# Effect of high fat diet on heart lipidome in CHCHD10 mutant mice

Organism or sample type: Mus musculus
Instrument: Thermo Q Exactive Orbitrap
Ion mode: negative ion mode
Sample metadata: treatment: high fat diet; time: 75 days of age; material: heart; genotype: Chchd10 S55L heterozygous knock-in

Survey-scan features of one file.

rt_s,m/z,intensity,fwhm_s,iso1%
945,855.466,6.0e4,7,-
945,622.469,4.4e4,13,-
945,715.496,4.3e4,10,-
945,601.895,4.3e4,8,-
946,902.591,1.5e5,14,61
946,960.453,8.2e4,14,71
946,784.549,7.4e4,13,-
946,876.486,4.9e4,8,-
947,858.512,2.0e5,10,-
947,873.500,9.7e4,15,42
947,751.529,5.8e4,5,-
947,1529.079,5.5e4,8,-
947,873.456,5.1e4,5,-
947,1510.094,4.8e4,6,-
947,926.500,4.5e4,12,-
947,903.491,4.4e4,7,-
949,841.522,3.9e5,9,-
949,868.531,1.7e5,8,-
950,774.508,2.9e5,14,-
950,795.559,2.2e5,9,54
950,802.551,2.1e5,13,22
950,768.540,1.3e5,8,46
950,1012.550,8.4e4,9,56
950,905.481,7.6e4,13,-
950,732.564,7.5e4,9,-
950,309.171,5.8e4,16,-
950,473.282,5.8e4,23,-
950,846.555,5.1e4,6,-
950,1289.732,4.4e4,6,-
951,778.569,3.1e5,10,48
951,1221.747,2.6e5,12,64
951,945.567,2.2e5,10,38
951,856.507,1.9e5,9,63
951,961.549,8.5e4,8,-
951,1006.534,7.3e4,8,-
951,804.480,7.3e4,8,-
951,810.565,6.9e4,7,54
951,766.504,5.9e4,9,68
951,924.499,5.8e4,6,-
951,362.875,4.5e4,5,-
